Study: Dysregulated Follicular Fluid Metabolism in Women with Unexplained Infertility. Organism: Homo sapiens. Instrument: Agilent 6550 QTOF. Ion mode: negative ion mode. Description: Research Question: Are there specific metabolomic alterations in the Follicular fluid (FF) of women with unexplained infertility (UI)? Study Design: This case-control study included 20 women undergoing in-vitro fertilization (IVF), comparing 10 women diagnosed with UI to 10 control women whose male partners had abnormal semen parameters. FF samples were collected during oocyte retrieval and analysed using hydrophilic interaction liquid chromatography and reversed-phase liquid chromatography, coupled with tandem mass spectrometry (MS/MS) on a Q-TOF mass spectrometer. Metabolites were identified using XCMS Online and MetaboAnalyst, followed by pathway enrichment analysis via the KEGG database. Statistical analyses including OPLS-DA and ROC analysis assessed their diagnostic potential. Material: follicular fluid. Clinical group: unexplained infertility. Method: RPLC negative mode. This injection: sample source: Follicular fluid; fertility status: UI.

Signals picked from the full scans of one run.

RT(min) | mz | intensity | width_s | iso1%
5.80 | 505.229 | 3.5e3 | 31 | 35
5.80 | 222.072 | 3.1e3 | 34 | -
5.80 | 349.106 | 2.2e3 | 48 | -
5.80 | 358.990 | 2.2e3 | 53 | -
5.80 | 273.216 | 2.2e3 | 34 | -
5.80 | 389.197 | 1.9e3 | 24 | -
5.80 | 403.208 | 1.7e3 | 37 | -
5.80 | 619.324 | 1.6e3 | 20 | -
5.80 | 445.008 | 1.4e3 | 29 | -
5.80 | 499.002 | 1.3e3 | 26 | -
5.80 | 262.850 | 1.2e3 | 149 | -
5.80 | 281.058 | 9.9e2 | 34 | -
5.80 | 589.096 | 9.0e2 | 42 | -
5.89 | 797.341 | 2.9e3 | 34 | 43
5.89 | 122.890 | 1.8e3 | 267 | -
5.89 | 310.984 | 1.7e3 | 29 | -
5.89 | 431.139 | 1.7e3 | 19 | -
5.89 | 314.986 | 1.7e3 | 63 | -
5.89 | 387.179 | 1.4e3 | 42 | -
5.89 | 899.303 | 1.2e3 | 29 | -
5.89 | 250.989 | 1.0e3 | 86 | -
5.89 | 519.012 | 8.6e2 | 45 | -
5.96 | 775.360 | 6.3e3 | 34 | 48
5.96 | 453.239 | 3.5e3 | 23 | -
5.96 | 439.225 | 3.3e3 | 41 | 28
5.96 | 157.859 | 2.0e3 | 266 | -
5.96 | 420.991 | 1.6e3 | 31 | -
5.96 | 221.149 | 1.3e3 | 43 | -
5.96 | 262.988 | 1.3e3 | 73 | -
5.96 | 939.427 | 1.1e3 | 21 | -
5.96 | 301.819 | 8.7e2 | 102 | -
6.01 | 436.141 | 2.6e3 | 65 | -
6.01 | 177.840 | 2.4e3 | 170 | -
6.01 | 809.232 | 1.5e3 | 37 | -
6.01 | 443.083 | 1.1e3 | 33 | -
6.01 | 159.851 | 1.1e3 | 116 | -
6.01 | 238.986 | 8.3e2 | 36 | -
6.08 | 477.044 | 6.1e3 | 60 | 30
6.08 | 453.125 | 3.3e3 | 65 | -
6.08 | 381.177 | 2.8e3 | 27 | -
6.08 | 801.176 | 2.2e3 | 36 | 49
6.08 | 405.183 | 1.8e3 | 35 | -
6.08 | 437.211 | 1.2e3 | 71 | -
6.08 | 527.130 | 1.1e3 | 26 | -
6.12 | 351.247 | 3.6e3 | 53 | -
6.12 | 815.249 | 2.8e3 | 47 | 47
6.12 | 329.226 | 2.7e3 | 54 | -
6.12 | 469.005 | 1.6e3 | 56 | -
6.12 | 493.095 | 1.6e3 | 83 | -
6.12 | 269.832 | 1.0e3 | 18 | -
6.12 | 873.207 | 8.6e2 | 18 | -
6.17 | 463.073 | 5.1e3 | 74 | -
6.17 | 184.873 | 3.4e3 | 244 | -
6.17 | 205.834 | 2.3e3 | 275 | -
6.17 | 441.083 | 2.2e3 | 73 | -
6.17 | 463.224 | 1.9e3 | 33 | -
6.17 | 424.232 | 1.7e3 | 40 | -
6.17 | 420.997 | 1.7e3 | 77 | -
6.17 | 497.109 | 1.6e3 | 77 | -
6.17 | 403.214 | 1.6e3 | 19 | -
6.17 | 266.097 | 1.4e3 | 66 | -
6.17 | 609.115 | 1.2e3 | 68 | -
6.17 | 675.101 | 1.2e3 | 57 | -
6.17 | 246.987 | 1.2e3 | 43 | -
6.17 | 471.104 | 1.1e3 | 57 | -
6.17 | 188.995 | 1.0e3 | 29 | -
6.17 | 229.004 | 8.7e2 | 50 | -
6.17 | 831.235 | 8.3e2 | 20 | -
6.25 | 547.192 | 2.7e3 | 19 | -
6.25 | 817.260 | 2.3e3 | 68 | 38
6.25 | 560.269 | 2.3e3 | 23 | -
6.25 | 461.072 | 2.1e3 | 80 | -
6.25 | 432.213 | 1.9e3 | 26 | -
6.25 | 290.986 | 1.8e3 | 19 | -
6.25 | 519.256 | 1.6e3 | 43 | -
6.25 | 503.010 | 1.3e3 | 17 | -
6.25 | 210.994 | 1.2e3 | 95 | -
6.25 | 353.041 | 1.2e3 | 59 | -
6.25 | 521.265 | 1.1e3 | 24 | -
6.25 | 405.174 | 1.1e3 | 16 | -
6.25 | 215.160 | 1.1e3 | 33 | -
6.25 | 433.214 | 1.0e3 | 13 | -
6.25 | 813.243 | 9.1e2 | 14 | -
6.25 | 437.247 | 8.7e2 | 28 | -
6.25 | 253.045 | 8.3e2 | 27 | -
6.29 | 487.075 | 5.9e3 | 46 | -
6.29 | 525.210 | 5.0e3 | 25 | 31
6.29 | 479.046 | 4.9e3 | 80 | 21
6.29 | 304.981 | 3.5e3 | 105 | -
6.29 | 857.393 | 3.2e3 | 22 | 58
6.29 | 541.019 | 2.2e3 | 91 | -
6.29 | 438.134 | 1.9e3 | 33 | -
6.29 | 483.154 | 1.8e3 | 65 | -
6.29 | 555.271 | 1.8e3 | 58 | -
6.29 | 277.174 | 1.6e3 | 43 | -
6.29 | 267.116 | 1.6e3 | 22 | -
6.29 | 463.143 | 1.1e3 | 28 | -
6.29 | 860.409 | 1.0e3 | 17 | -
6.29 | 429.253 | 9.7e2 | 15 | -
6.29 | 198.988 | 9.5e2 | 65 | -
